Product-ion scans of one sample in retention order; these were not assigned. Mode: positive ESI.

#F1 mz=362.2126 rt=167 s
79.870 -> I=8
98.068 -> I=12
105.071 -> I=7
123.082 -> I=8
135.083 -> I=12
138.030 -> I=11
142.028 -> I=12
147.083 -> I=8
152.037 -> I=8
167.071 -> I=31
174.063 -> I=11
181.049 -> I=100
182.052 -> I=10
183.014 -> I=9
189.089 -> I=8
199.058 -> I=9
213.121 -> I=8
232.078 -> I=11

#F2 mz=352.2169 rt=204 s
77.044 -> I=26
86.973 -> I=21
95.049 -> I=39
119.085 -> I=20
131.082 -> I=21
166.094 -> I=21
167.073 -> I=22
170.155 -> I=22
234.104 -> I=29
235.093 -> I=41
236.097 -> I=22
239.106 -> I=22
251.124 -> I=27
277.113 -> I=34
293.174 -> I=32
333.203 -> I=51
342.181 -> I=24
352.216 -> I=100

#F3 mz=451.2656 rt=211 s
151.039 -> I=12
151.078 -> I=12
152.074 -> I=11
181.048 -> I=10
223.132 -> I=10
231.123 -> I=10
265.095 -> I=10
265.140 -> I=10
334.175 -> I=12
336.149 -> I=13
365.217 -> I=13
393.192 -> I=10
393.228 -> I=11
433.257 -> I=20
435.271 -> I=14
449.213 -> I=22
449.246 -> I=14
451.264 -> I=100

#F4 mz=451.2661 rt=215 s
107.049 -> I=10
145.098 -> I=9
161.099 -> I=9
245.138 -> I=9
319.184 -> I=8
335.145 -> I=8
335.189 -> I=9
349.189 -> I=9
351.214 -> I=8
353.195 -> I=8
391.212 -> I=18
393.226 -> I=10
433.250 -> I=15
434.257 -> I=10
435.262 -> I=15
449.212 -> I=15
449.251 -> I=25
451.266 -> I=100

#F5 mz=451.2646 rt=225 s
93.069 -> I=16
109.102 -> I=8
123.080 -> I=13
200.101 -> I=8
207.094 -> I=8
209.119 -> I=10
223.123 -> I=10
245.135 -> I=13
267.155 -> I=9
309.130 -> I=11
333.165 -> I=8
335.153 -> I=11
349.160 -> I=8
393.220 -> I=20
433.249 -> I=10
435.270 -> I=9
449.250 -> I=18
451.266 -> I=100

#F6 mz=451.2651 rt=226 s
143.082 -> I=7
151.077 -> I=8
189.124 -> I=9
209.079 -> I=13
223.133 -> I=16
245.136 -> I=11
251.124 -> I=9
253.140 -> I=8
265.102 -> I=9
337.200 -> I=8
377.154 -> I=8
393.228 -> I=8
394.223 -> I=8
433.257 -> I=8
435.278 -> I=7
449.212 -> I=22
449.251 -> I=36
451.264 -> I=100

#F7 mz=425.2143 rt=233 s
125.097 -> I=25
136.116 -> I=10
137.097 -> I=12
149.100 -> I=10
167.070 -> I=18
175.116 -> I=13
181.125 -> I=13
189.071 -> I=12
199.101 -> I=11
207.099 -> I=10
217.143 -> I=10
227.129 -> I=15
235.108 -> I=10
265.104 -> I=13
307.154 -> I=12
405.227 -> I=10
423.201 -> I=15
425.215 -> I=100

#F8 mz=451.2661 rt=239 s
125.094 -> I=7
165.091 -> I=8
167.069 -> I=8
245.138 -> I=7
249.111 -> I=8
249.156 -> I=7
251.129 -> I=8
257.045 -> I=6
279.156 -> I=7
333.166 -> I=8
334.207 -> I=8
335.184 -> I=37
336.186 -> I=10
379.195 -> I=8
393.226 -> I=19
433.253 -> I=6
449.249 -> I=47
451.267 -> I=100

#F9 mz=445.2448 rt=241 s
99.042 -> I=64
107.085 -> I=84
108.094 -> I=47
119.082 -> I=60
125.095 -> I=95
127.074 -> I=81
135.042 -> I=53
139.071 -> I=59
139.097 -> I=47
163.110 -> I=100
165.088 -> I=55
181.127 -> I=52
183.098 -> I=54
200.166 -> I=48
233.113 -> I=64
273.148 -> I=48
275.129 -> I=79
411.236 -> I=51

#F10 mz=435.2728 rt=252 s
97.055 -> I=9
107.088 -> I=11
123.115 -> I=9
132.094 -> I=9
167.135 -> I=11
181.051 -> I=14
195.102 -> I=11
207.091 -> I=9
209.079 -> I=9
235.093 -> I=11
278.144 -> I=11
318.171 -> I=11
377.227 -> I=30
417.258 -> I=11
418.268 -> I=11
433.225 -> I=27
433.258 -> I=40
435.272 -> I=100

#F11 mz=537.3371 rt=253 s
149.097 -> I=11
150.018 -> I=9
151.077 -> I=11
153.087 -> I=11
165.089 -> I=12
177.054 -> I=10
183.111 -> I=12
267.152 -> I=11
307.094 -> I=8
335.183 -> I=9
350.200 -> I=9
351.170 -> I=8
419.240 -> I=9
477.279 -> I=10
517.327 -> I=10
534.321 -> I=10
535.324 -> I=63
537.339 -> I=100

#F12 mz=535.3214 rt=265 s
125.058 -> I=7
137.059 -> I=9
143.109 -> I=7
191.085 -> I=7
195.096 -> I=10
204.150 -> I=7
208.116 -> I=7
251.125 -> I=8
281.098 -> I=7
309.174 -> I=11
313.214 -> I=7
314.107 -> I=7
335.175 -> I=9
419.235 -> I=8
515.273 -> I=9
518.331 -> I=8
533.310 -> I=23
535.323 -> I=100

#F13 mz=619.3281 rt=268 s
125.058 -> I=10
189.111 -> I=10
245.934 -> I=11
289.940 -> I=19
291.943 -> I=13
331.954 -> I=16
351.958 -> I=10
352.965 -> I=13
365.150 -> I=10
393.971 -> I=18
415.968 -> I=10
457.274 -> I=18
475.993 -> I=17
477.989 -> I=44
540.007 -> I=80
558.019 -> I=40
617.352 -> I=24
619.328 -> I=100

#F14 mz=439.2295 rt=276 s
139.113 -> I=12
140.111 -> I=9
163.076 -> I=15
172.059 -> I=9
174.074 -> I=10
211.093 -> I=24
229.143 -> I=13
245.140 -> I=13
251.128 -> I=12
261.041 -> I=9
263.079 -> I=13
267.120 -> I=14
291.178 -> I=10
311.145 -> I=10
423.244 -> I=10
436.277 -> I=18
437.269 -> I=19
439.230 -> I=100

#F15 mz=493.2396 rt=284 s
119.084 -> I=5
133.104 -> I=5
135.113 -> I=6
139.108 -> I=5
141.092 -> I=6
159.121 -> I=7
164.118 -> I=5
217.123 -> I=5
227.126 -> I=6
249.108 -> I=9
264.162 -> I=6
279.162 -> I=6
293.173 -> I=5
490.291 -> I=7
491.221 -> I=6
491.256 -> I=7
491.295 -> I=17
493.241 -> I=100

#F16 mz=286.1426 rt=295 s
103.053 -> I=7
115.053 -> I=22
118.003 -> I=6
121.084 -> I=5
126.979 -> I=7
135.044 -> I=36
136.048 -> I=5
143.049 -> I=26
151.100 -> I=6
153.058 -> I=5
160.052 -> I=5
168.104 -> I=6
171.043 -> I=43
173.060 -> I=17
189.049 -> I=5
201.053 -> I=100
202.059 -> I=20
286.145 -> I=25

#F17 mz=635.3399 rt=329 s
95.083 -> I=11
119.087 -> I=9
121.102 -> I=9
123.040 -> I=12
167.106 -> I=10
191.106 -> I=8
221.115 -> I=12
227.125 -> I=17
241.140 -> I=17
249.108 -> I=43
250.111 -> I=9
409.219 -> I=13
429.252 -> I=9
447.235 -> I=28
532.284 -> I=9
632.361 -> I=9
633.362 -> I=28
635.343 -> I=100

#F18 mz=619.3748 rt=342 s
191.960 -> I=13
227.128 -> I=21
265.947 -> I=12
331.956 -> I=13
393.969 -> I=19
397.222 -> I=13
413.978 -> I=22
414.976 -> I=12
415.974 -> I=24
455.986 -> I=26
475.995 -> I=28
477.992 -> I=48
521.291 -> I=16
540.008 -> I=100
558.014 -> I=31
559.021 -> I=11
617.362 -> I=27
619.367 -> I=20

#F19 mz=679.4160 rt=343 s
137.058 -> I=9
147.115 -> I=12
149.098 -> I=12
167.109 -> I=11
171.103 -> I=15
184.076 -> I=16
227.128 -> I=11
257.144 -> I=9
319.160 -> I=9
333.201 -> I=12
336.170 -> I=12
381.147 -> I=9
409.217 -> I=10
493.243 -> I=9
516.338 -> I=10
647.447 -> I=9
677.386 -> I=28
679.419 -> I=100

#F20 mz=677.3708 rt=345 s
91.057 -> I=9
108.086 -> I=10
123.120 -> I=9
184.074 -> I=16
187.161 -> I=9
199.145 -> I=9
203.113 -> I=10
205.115 -> I=10
227.131 -> I=21
229.153 -> I=10
243.173 -> I=10
297.184 -> I=9
365.234 -> I=9
435.321 -> I=12
454.341 -> I=12
515.315 -> I=14
675.336 -> I=12
677.369 -> I=100

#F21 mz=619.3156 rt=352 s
125.094 -> I=24
193.123 -> I=19
205.124 -> I=19
227.128 -> I=21
229.140 -> I=17
290.926 -> I=18
351.958 -> I=19
353.965 -> I=21
393.973 -> I=27
413.974 -> I=32
415.971 -> I=19
455.990 -> I=29
475.992 -> I=45
477.989 -> I=37
540.007 -> I=91
558.014 -> I=51
617.363 -> I=25
619.309 -> I=100

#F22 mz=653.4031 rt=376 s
93.066 -> I=7
133.089 -> I=7
146.124 -> I=6
151.112 -> I=8
175.079 -> I=6
189.109 -> I=9
211.107 -> I=7
221.115 -> I=8
225.073 -> I=8
227.128 -> I=9
242.279 -> I=6
365.199 -> I=6
397.222 -> I=6
465.295 -> I=6
609.349 -> I=9
650.406 -> I=9
651.417 -> I=7
653.401 -> I=100

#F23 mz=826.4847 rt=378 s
125.098 -> I=6
171.103 -> I=10
184.074 -> I=7
189.113 -> I=19
190.111 -> I=5
209.118 -> I=7
217.144 -> I=6
227.129 -> I=84
228.135 -> I=12
239.232 -> I=8
245.138 -> I=100
246.141 -> I=21
313.272 -> I=66
314.273 -> I=9
410.321 -> I=6
479.286 -> I=7
483.370 -> I=30
484.372 -> I=14

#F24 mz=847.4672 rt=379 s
143.104 -> I=5
167.108 -> I=6
173.116 -> I=5
189.111 -> I=6
228.129 -> I=7
270.116 -> I=4
279.238 -> I=5
291.158 -> I=5
313.280 -> I=5
384.214 -> I=5
392.262 -> I=4
461.280 -> I=4
484.360 -> I=5
507.324 -> I=5
659.348 -> I=5
737.444 -> I=6
844.484 -> I=6
847.466 -> I=100

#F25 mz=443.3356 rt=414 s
95.086 -> I=9
142.935 -> I=4
151.113 -> I=5
155.062 -> I=4
157.101 -> I=5
159.121 -> I=8
163.150 -> I=5
191.103 -> I=5
199.134 -> I=4
201.149 -> I=5
203.144 -> I=5
223.138 -> I=5
227.106 -> I=5
254.261 -> I=6
309.277 -> I=12
310.281 -> I=8
321.266 -> I=8
443.335 -> I=100

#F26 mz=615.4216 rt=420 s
81.069 -> I=7
97.103 -> I=7
127.075 -> I=6
159.121 -> I=7
161.094 -> I=7
183.096 -> I=6
203.049 -> I=6
205.085 -> I=9
227.129 -> I=7
229.161 -> I=9
255.171 -> I=10
259.153 -> I=7
283.128 -> I=8
289.107 -> I=7
339.273 -> I=7
443.256 -> I=7
613.384 -> I=8
615.422 -> I=100

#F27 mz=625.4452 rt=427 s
106.070 -> I=7
107.084 -> I=20
135.079 -> I=10
137.130 -> I=9
191.142 -> I=8
215.141 -> I=8
229.158 -> I=12
290.924 -> I=11
299.197 -> I=12
393.966 -> I=9
395.324 -> I=13
419.328 -> I=14
437.339 -> I=21
540.012 -> I=17
622.028 -> I=100
623.029 -> I=48
623.429 -> I=11
625.444 -> I=10

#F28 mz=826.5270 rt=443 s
89.059 -> I=7
115.077 -> I=6
117.090 -> I=7
133.086 -> I=21
177.111 -> I=6
184.073 -> I=7
309.193 -> I=7
327.205 -> I=8
331.168 -> I=9
333.188 -> I=7
377.215 -> I=9
419.226 -> I=10
499.355 -> I=7
543.390 -> I=7
823.481 -> I=9
823.547 -> I=7
824.535 -> I=10
826.524 -> I=100

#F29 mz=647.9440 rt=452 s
89.059 -> I=40
102.067 -> I=11
124.081 -> I=9
133.085 -> I=100
177.112 -> I=54
178.115 -> I=10
221.138 -> I=9
283.176 -> I=26
333.191 -> I=16
347.184 -> I=8
375.201 -> I=10
391.197 -> I=9
419.220 -> I=11
421.241 -> I=11
429.279 -> I=8
530.372 -> I=11
613.334 -> I=12
645.432 -> I=8

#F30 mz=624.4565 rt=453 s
89.060 -> I=27
133.086 -> I=44
161.116 -> I=7
177.113 -> I=32
221.139 -> I=15
239.150 -> I=9
283.178 -> I=10
289.161 -> I=6
377.214 -> I=15
419.225 -> I=7
421.237 -> I=6
457.312 -> I=6
485.334 -> I=6
540.008 -> I=11
541.010 -> I=6
558.020 -> I=9
622.029 -> I=100
622.407 -> I=5

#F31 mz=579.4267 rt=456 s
89.061 -> I=36
133.086 -> I=63
177.111 -> I=100
239.150 -> I=19
267.116 -> I=16
283.172 -> I=14
314.191 -> I=11
323.142 -> I=12
333.189 -> I=26
349.182 -> I=11
375.193 -> I=12
377.212 -> I=17
385.255 -> I=11
399.270 -> I=14
471.319 -> I=12
525.280 -> I=12
569.312 -> I=12
577.405 -> I=16

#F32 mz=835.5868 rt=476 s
89.059 -> I=22
113.056 -> I=12
117.090 -> I=14
131.073 -> I=14
133.086 -> I=100
176.101 -> I=11
177.112 -> I=58
219.122 -> I=11
221.140 -> I=35
223.151 -> I=10
227.130 -> I=10
283.172 -> I=24
353.219 -> I=11
377.213 -> I=11
421.242 -> I=17
481.260 -> I=12
833.564 -> I=19
835.580 -> I=27

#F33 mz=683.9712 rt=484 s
89.059 -> I=47
117.091 -> I=16
131.072 -> I=10
133.086 -> I=100
144.075 -> I=15
175.095 -> I=15
177.111 -> I=76
221.139 -> I=27
227.127 -> I=12
265.164 -> I=9
283.176 -> I=16
289.161 -> I=10
333.186 -> I=17
377.213 -> I=28
419.223 -> I=9
421.239 -> I=14
469.357 -> I=8
657.362 -> I=10

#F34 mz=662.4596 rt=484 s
89.059 -> I=41
117.090 -> I=15
131.070 -> I=13
133.086 -> I=100
144.077 -> I=16
166.089 -> I=20
177.112 -> I=91
188.103 -> I=12
221.138 -> I=25
239.149 -> I=15
283.174 -> I=27
289.161 -> I=12
333.187 -> I=29
377.213 -> I=34
419.223 -> I=12
421.239 -> I=21
613.337 -> I=12
657.364 -> I=15

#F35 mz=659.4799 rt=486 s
89.059 -> I=34
102.068 -> I=25
113.063 -> I=13
125.095 -> I=14
133.085 -> I=100
175.095 -> I=20
177.111 -> I=55
203.129 -> I=12
221.136 -> I=25
227.129 -> I=18
239.238 -> I=19
243.119 -> I=17
283.170 -> I=14
287.145 -> I=13
313.272 -> I=12
333.189 -> I=21
377.215 -> I=20
463.249 -> I=15

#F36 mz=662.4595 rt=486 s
89.060 -> I=27
117.093 -> I=19
131.072 -> I=17
133.086 -> I=100
144.073 -> I=15
166.088 -> I=15
177.111 -> I=42
178.116 -> I=17
184.074 -> I=15
221.140 -> I=22
240.151 -> I=15
283.178 -> I=27
333.184 -> I=23
377.216 -> I=26
379.219 -> I=14
495.264 -> I=29
551.316 -> I=16
662.459 -> I=17

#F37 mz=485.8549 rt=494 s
80.055 -> I=13
89.060 -> I=61
102.068 -> I=22
133.086 -> I=100
177.111 -> I=57
195.124 -> I=23
221.139 -> I=13
233.115 -> I=17
283.174 -> I=17
289.159 -> I=13
333.190 -> I=32
377.215 -> I=28
413.287 -> I=13
421.241 -> I=23
437.233 -> I=29
481.261 -> I=57
482.266 -> I=23
483.341 -> I=24

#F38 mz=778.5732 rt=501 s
117.089 -> I=6
119.083 -> I=6
127.152 -> I=7
157.106 -> I=6
165.122 -> I=6
175.110 -> I=8
175.131 -> I=7
189.088 -> I=9
233.174 -> I=18
283.257 -> I=8
293.135 -> I=7
357.249 -> I=6
438.218 -> I=6
483.292 -> I=7
775.550 -> I=13
776.512 -> I=7
776.543 -> I=12
778.574 -> I=100

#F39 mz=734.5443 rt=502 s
109.065 -> I=12
133.082 -> I=11
149.095 -> I=11
151.073 -> I=10
227.124 -> I=11
249.108 -> I=29
383.230 -> I=10
396.295 -> I=10
475.233 -> I=10
477.244 -> I=13
481.264 -> I=10
543.371 -> I=12
544.368 -> I=10
567.404 -> I=10
731.469 -> I=58
731.551 -> I=11
732.472 -> I=47
734.545 -> I=100

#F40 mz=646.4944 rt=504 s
91.052 -> I=3
95.088 -> I=4
113.065 -> I=3
127.076 -> I=3
129.056 -> I=3
164.919 -> I=3
201.125 -> I=3
226.189 -> I=3
227.127 -> I=6
317.172 -> I=8
323.264 -> I=3
347.218 -> I=6
363.206 -> I=3
389.225 -> I=4
443.352 -> I=3
643.459 -> I=5
644.453 -> I=4
646.492 -> I=100

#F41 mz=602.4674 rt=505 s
90.070 -> I=4
90.974 -> I=3
93.035 -> I=3
95.088 -> I=3
123.120 -> I=3
167.143 -> I=3
289.107 -> I=3
307.182 -> I=3
317.111 -> I=4
319.146 -> I=4
341.312 -> I=3
345.206 -> I=12
347.135 -> I=3
347.198 -> I=5
360.889 -> I=3
541.355 -> I=3
599.413 -> I=4
602.469 -> I=100

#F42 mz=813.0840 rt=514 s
83.062 -> I=43
117.091 -> I=98
119.087 -> I=73
125.095 -> I=42
133.087 -> I=44
175.129 -> I=79
179.110 -> I=44
227.128 -> I=96
233.173 -> I=99
234.179 -> I=42
259.204 -> I=75
291.214 -> I=100
313.275 -> I=45
415.285 -> I=41
429.284 -> I=46
563.361 -> I=41
810.540 -> I=78
811.553 -> I=74

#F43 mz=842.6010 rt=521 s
115.076 -> I=15
117.090 -> I=100
118.092 -> I=16
135.100 -> I=18
175.131 -> I=36
189.107 -> I=16
195.135 -> I=15
227.129 -> I=13
228.817 -> I=14
233.119 -> I=16
233.173 -> I=31
255.158 -> I=13
291.218 -> I=18
487.322 -> I=17
517.383 -> I=14
586.337 -> I=14
615.516 -> I=14
839.581 -> I=14

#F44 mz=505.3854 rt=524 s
131.089 -> I=3
133.104 -> I=3
165.126 -> I=3
184.895 -> I=3
195.072 -> I=4
221.079 -> I=3
233.149 -> I=4
250.044 -> I=4
250.204 -> I=4
257.190 -> I=24
258.193 -> I=9
298.188 -> I=4
371.199 -> I=3
446.289 -> I=3
502.359 -> I=2
503.283 -> I=7
503.408 -> I=2
505.385 -> I=100

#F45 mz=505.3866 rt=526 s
100.112 -> I=6
103.016 -> I=9
109.064 -> I=6
165.135 -> I=6
169.063 -> I=6
173.129 -> I=6
177.122 -> I=6
203.133 -> I=6
204.116 -> I=7
207.098 -> I=10
238.054 -> I=7
257.186 -> I=18
273.102 -> I=6
375.316 -> I=6
417.181 -> I=6
503.211 -> I=7
503.282 -> I=10
505.385 -> I=100

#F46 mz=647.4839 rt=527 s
122.094 -> I=8
149.103 -> I=10
213.107 -> I=9
279.160 -> I=10
313.284 -> I=8
335.185 -> I=10
335.217 -> I=10
345.199 -> I=10
348.145 -> I=8
363.215 -> I=9
390.277 -> I=9
391.247 -> I=56
392.247 -> I=11
393.251 -> I=8
578.430 -> I=8
644.464 -> I=22
645.465 -> I=42
647.483 -> I=100

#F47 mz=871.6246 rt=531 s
117.090 -> I=100
175.133 -> I=50
233.172 -> I=36
291.214 -> I=18
292.219 -> I=21
337.164 -> I=14
347.190 -> I=15
359.022 -> I=14
447.288 -> I=17
485.363 -> I=17
563.373 -> I=29
622.430 -> I=18
735.489 -> I=16
795.532 -> I=13
853.579 -> I=13
868.602 -> I=15
869.581 -> I=21
871.632 -> I=23

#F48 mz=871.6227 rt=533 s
115.074 -> I=29
117.091 -> I=77
118.095 -> I=36
175.133 -> I=100
183.106 -> I=34
197.070 -> I=31
233.176 -> I=56
273.207 -> I=31
291.212 -> I=38
309.196 -> I=29
389.255 -> I=40
563.379 -> I=29
619.396 -> I=29
679.461 -> I=43
737.489 -> I=31
869.575 -> I=49
869.636 -> I=33
871.617 -> I=77

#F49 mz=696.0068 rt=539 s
115.112 -> I=57
121.102 -> I=78
145.095 -> I=50
157.087 -> I=43
167.107 -> I=74
173.151 -> I=100
211.129 -> I=57
255.125 -> I=41
259.128 -> I=58
275.166 -> I=50
359.220 -> I=54
377.237 -> I=46
415.210 -> I=45
427.302 -> I=43
629.452 -> I=42
692.509 -> I=45
693.494 -> I=67
694.428 -> I=41

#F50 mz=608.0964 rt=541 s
93.066 -> I=21
117.091 -> I=28
165.128 -> I=21
175.133 -> I=28
177.091 -> I=22
197.068 -> I=30
198.084 -> I=30
233.174 -> I=56
286.146 -> I=21
293.178 -> I=22
307.184 -> I=29
313.195 -> I=24
371.248 -> I=33
395.374 -> I=23
447.291 -> I=30
497.326 -> I=22
605.443 -> I=100
606.446 -> I=36

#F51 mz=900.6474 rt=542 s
87.043 -> I=31
117.090 -> I=79
118.095 -> I=47
175.133 -> I=100
233.173 -> I=48
255.156 -> I=38
263.166 -> I=36
283.252 -> I=36
291.220 -> I=69
349.202 -> I=33
349.253 -> I=38
389.258 -> I=45
429.275 -> I=28
487.323 -> I=36
563.375 -> I=31
615.432 -> I=32
621.417 -> I=36
897.658 -> I=42

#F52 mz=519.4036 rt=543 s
81.072 -> I=3
142.065 -> I=3
155.107 -> I=3
166.094 -> I=3
179.067 -> I=4
207.102 -> I=10
217.118 -> I=5
218.125 -> I=3
221.080 -> I=7
263.162 -> I=100
264.166 -> I=18
265.169 -> I=6
265.274 -> I=3
281.162 -> I=4
304.186 -> I=3
353.142 -> I=3
517.345 -> I=3
519.402 -> I=22

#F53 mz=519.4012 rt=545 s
123.040 -> I=3
151.074 -> I=2
151.112 -> I=2
157.105 -> I=5
163.102 -> I=3
177.123 -> I=3
184.887 -> I=3
194.124 -> I=3
217.114 -> I=2
239.117 -> I=2
263.161 -> I=100
264.166 -> I=14
265.169 -> I=4
279.115 -> I=2
291.156 -> I=2
303.122 -> I=2
517.457 -> I=2
519.399 -> I=14

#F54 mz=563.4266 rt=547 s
109.105 -> I=6
117.105 -> I=6
155.102 -> I=7
163.109 -> I=6
195.069 -> I=7
195.096 -> I=6
265.134 -> I=6
282.279 -> I=17
299.305 -> I=8
310.311 -> I=12
319.176 -> I=6
403.283 -> I=6
545.368 -> I=7
559.509 -> I=6
561.326 -> I=7
561.455 -> I=9
561.531 -> I=8
563.429 -> I=100

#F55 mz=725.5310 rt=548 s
115.112 -> I=51
116.120 -> I=37
121.100 -> I=45
155.105 -> I=38
173.154 -> I=100
177.129 -> I=53
209.114 -> I=40
233.174 -> I=53
263.121 -> I=47
283.262 -> I=38
369.261 -> I=40
417.221 -> I=36
429.269 -> I=40
443.271 -> I=37
469.284 -> I=40
721.564 -> I=45
722.475 -> I=45
723.569 -> I=50

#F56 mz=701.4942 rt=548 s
107.086 -> I=14
183.102 -> I=12
199.166 -> I=11
347.219 -> I=15
361.233 -> I=11
363.177 -> I=11
391.253 -> I=12
403.246 -> I=14
415.208 -> I=16
417.224 -> I=31
419.229 -> I=13
445.264 -> I=11
645.440 -> I=10
698.441 -> I=18
698.972 -> I=11
699.484 -> I=20
699.529 -> I=12
701.495 -> I=100

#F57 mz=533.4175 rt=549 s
104.007 -> I=6
111.115 -> I=7
115.073 -> I=6
123.078 -> I=7
125.090 -> I=7
150.106 -> I=6
181.077 -> I=6
184.888 -> I=8
235.128 -> I=8
236.122 -> I=7
239.245 -> I=7
277.165 -> I=6
281.054 -> I=7
282.279 -> I=9
284.299 -> I=6
531.350 -> I=6
531.397 -> I=10
533.414 -> I=100

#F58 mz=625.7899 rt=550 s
109.099 -> I=8
137.131 -> I=8
155.065 -> I=8
211.094 -> I=100
212.095 -> I=19
233.174 -> I=20
255.158 -> I=12
255.225 -> I=8
291.214 -> I=9
331.207 -> I=10
333.955 -> I=10
389.249 -> I=13
395.361 -> I=12
396.375 -> I=8
621.411 -> I=9
623.031 -> I=9
623.375 -> I=8
623.463 -> I=34

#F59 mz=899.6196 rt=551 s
87.044 -> I=100
115.074 -> I=13
117.090 -> I=15
177.106 -> I=12
203.127 -> I=30
233.173 -> I=17
255.155 -> I=12
261.166 -> I=19
307.260 -> I=15
341.195 -> I=16
399.233 -> I=14
407.300 -> I=12
475.288 -> I=13
503.310 -> I=12
533.320 -> I=14
587.440 -> I=16
897.608 -> I=16
899.612 -> I=28

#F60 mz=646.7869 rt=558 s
115.058 -> I=38
175.134 -> I=100
233.177 -> I=44
261.074 -> I=38
283.261 -> I=43
291.202 -> I=39
294.185 -> I=40
297.281 -> I=38
313.153 -> I=39
333.169 -> I=44
363.212 -> I=97
391.183 -> I=38
391.210 -> I=72
505.331 -> I=65
589.448 -> I=39
622.414 -> I=44
643.467 -> I=56
644.459 -> I=44

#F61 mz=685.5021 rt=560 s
223.095 -> I=11
292.200 -> I=11
318.182 -> I=11
341.009 -> I=16
344.225 -> I=11
355.086 -> I=23
359.030 -> I=11
360.032 -> I=12
363.248 -> I=10
401.231 -> I=100
402.233 -> I=32
403.241 -> I=12
430.091 -> I=11
431.274 -> I=14
457.319 -> I=11
682.565 -> I=10
683.489 -> I=25
685.497 -> I=65

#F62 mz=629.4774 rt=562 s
143.083 -> I=5
169.120 -> I=5
196.109 -> I=5
205.154 -> I=5
223.127 -> I=9
313.273 -> I=7
315.161 -> I=5
317.079 -> I=6
317.173 -> I=100
318.178 -> I=20
337.268 -> I=6
343.214 -> I=5
347.220 -> I=10
348.227 -> I=14
375.250 -> I=6
627.458 -> I=12
627.519 -> I=8
629.478 -> I=33

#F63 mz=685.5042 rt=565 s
89.059 -> I=11
99.045 -> I=9
187.148 -> I=9
195.092 -> I=12
210.086 -> I=10
269.165 -> I=11
303.224 -> I=9
345.202 -> I=10
377.231 -> I=11
401.231 -> I=100
402.233 -> I=22
403.248 -> I=21
429.263 -> I=10
450.748 -> I=9
682.570 -> I=10
683.480 -> I=19
683.628 -> I=10
685.504 -> I=59

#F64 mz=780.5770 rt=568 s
115.111 -> I=26
117.087 -> I=21
125.058 -> I=11
133.089 -> I=11
173.153 -> I=12
177.117 -> I=15
227.153 -> I=12
227.200 -> I=100
228.206 -> I=15
231.196 -> I=11
243.185 -> I=10
283.257 -> I=14
309.279 -> I=16
319.210 -> I=11
360.033 -> I=12
728.998 -> I=13
777.589 -> I=18
778.589 -> I=14

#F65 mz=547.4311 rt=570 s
83.086 -> I=3
87.046 -> I=4
101.072 -> I=9
109.063 -> I=3
114.073 -> I=3
121.097 -> I=3
167.065 -> I=3
227.116 -> I=3
263.162 -> I=100
264.165 -> I=21
270.138 -> I=3
281.141 -> I=3
296.220 -> I=4
298.357 -> I=5
319.248 -> I=3
378.188 -> I=4
487.409 -> I=4
547.432 -> I=15

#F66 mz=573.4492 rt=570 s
134.104 -> I=4
158.962 -> I=4
161.053 -> I=4
170.025 -> I=5
175.121 -> I=5
195.968 -> I=4
227.201 -> I=5
233.114 -> I=100
234.118 -> I=19
251.125 -> I=12
263.162 -> I=12
289.179 -> I=7
291.195 -> I=8
292.196 -> I=6
320.116 -> I=4
323.143 -> I=4
571.499 -> I=5
573.448 -> I=28

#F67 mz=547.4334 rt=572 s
97.069 -> I=3
101.071 -> I=5
184.894 -> I=3
195.099 -> I=3
217.116 -> I=3
263.161 -> I=100
263.325 -> I=3
264.166 -> I=11
265.148 -> I=3
266.108 -> I=3
298.353 -> I=4
323.078 -> I=3
335.112 -> I=4
355.199 -> I=3
487.299 -> I=3
532.495 -> I=3
545.484 -> I=4
547.432 -> I=15

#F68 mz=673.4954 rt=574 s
87.045 -> I=11
181.085 -> I=15
195.071 -> I=10
197.140 -> I=9
227.199 -> I=72
228.205 -> I=15
229.198 -> I=10
281.249 -> I=12
283.261 -> I=21
284.270 -> I=11
333.165 -> I=15
334.164 -> I=11
361.231 -> I=16
389.230 -> I=17
613.543 -> I=12
670.461 -> I=12
671.486 -> I=12
673.504 -> I=100

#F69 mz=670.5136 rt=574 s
149.095 -> I=11
193.085 -> I=11
227.199 -> I=100
228.204 -> I=14
275.161 -> I=10
283.259 -> I=13
293.174 -> I=11
333.160 -> I=9
361.240 -> I=10
362.237 -> I=10
377.212 -> I=9
385.232 -> I=16
389.230 -> I=10
415.279 -> I=10
667.448 -> I=31
667.788 -> I=21
668.120 -> I=16
668.455 -> I=13

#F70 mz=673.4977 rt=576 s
133.087 -> I=7
177.112 -> I=13
179.102 -> I=9
195.102 -> I=7
227.201 -> I=100
228.204 -> I=17
239.121 -> I=10
283.267 -> I=15
333.168 -> I=23
334.169 -> I=8
361.198 -> I=8
361.233 -> I=16
377.216 -> I=10
387.241 -> I=9
423.240 -> I=8
671.464 -> I=16
671.520 -> I=17
673.498 -> I=48

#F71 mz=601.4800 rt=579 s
87.973 -> I=8
151.147 -> I=8
261.146 -> I=87
261.196 -> I=7
262.153 -> I=14
263.162 -> I=31
263.251 -> I=8
264.165 -> I=12
275.189 -> I=8
281.225 -> I=8
319.189 -> I=12
345.214 -> I=8
347.219 -> I=100
349.205 -> I=8
400.182 -> I=8
599.468 -> I=8
599.553 -> I=8
601.479 -> I=33

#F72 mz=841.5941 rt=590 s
87.046 -> I=8
97.100 -> I=8
147.120 -> I=8
158.965 -> I=8
177.114 -> I=16
225.261 -> I=10
227.196 -> I=9
228.200 -> I=9
255.232 -> I=100
256.234 -> I=13
283.266 -> I=12
297.280 -> I=8
311.145 -> I=8
311.304 -> I=8
486.337 -> I=9
487.322 -> I=9
838.639 -> I=17
839.639 -> I=13

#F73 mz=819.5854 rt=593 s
87.041 -> I=9
89.058 -> I=13
123.117 -> I=9
135.079 -> I=12
177.117 -> I=8
221.136 -> I=12
227.201 -> I=9
233.182 -> I=11
255.231 -> I=100
256.236 -> I=12
359.744 -> I=9
377.215 -> I=12
425.226 -> I=9
429.293 -> I=8
457.310 -> I=10
817.568 -> I=9
817.630 -> I=20
819.592 -> I=9

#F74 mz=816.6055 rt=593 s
89.060 -> I=7
133.086 -> I=10
134.086 -> I=7
177.112 -> I=10
221.136 -> I=8
227.201 -> I=31
228.202 -> I=10
255.232 -> I=100
256.235 -> I=15
267.119 -> I=9
279.143 -> I=7
397.180 -> I=7
443.235 -> I=7
491.259 -> I=8
814.595 -> I=8
814.650 -> I=10
815.042 -> I=10
816.604 -> I=9

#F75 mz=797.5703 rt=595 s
131.084 -> I=8
181.099 -> I=10
227.197 -> I=8
253.111 -> I=8
255.120 -> I=8
255.231 -> I=100
256.237 -> I=22
269.246 -> I=14
377.211 -> I=12
430.271 -> I=8
471.336 -> I=13
495.227 -> I=7
612.921 -> I=9
618.410 -> I=8
685.425 -> I=8
728.495 -> I=8
760.519 -> I=8
761.536 -> I=8

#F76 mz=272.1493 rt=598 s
107.061 -> I=8
127.021 -> I=8
139.085 -> I=8
147.081 -> I=13
148.087 -> I=34
148.119 -> I=8
149.074 -> I=17
150.092 -> I=6
172.083 -> I=10
189.119 -> I=8
215.094 -> I=8
230.142 -> I=100
231.142 -> I=18
272.151 -> I=5

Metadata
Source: Homo sapiens
Instrument: maXis
Preparation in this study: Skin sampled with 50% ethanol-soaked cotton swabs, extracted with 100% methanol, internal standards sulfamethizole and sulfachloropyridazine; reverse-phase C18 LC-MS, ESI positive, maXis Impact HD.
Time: lab visit
Material: face skin swab
Side: Left
Treatment: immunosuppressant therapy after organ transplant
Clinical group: transplant recipients, chronic illness
Extract: methanol 100%
Method: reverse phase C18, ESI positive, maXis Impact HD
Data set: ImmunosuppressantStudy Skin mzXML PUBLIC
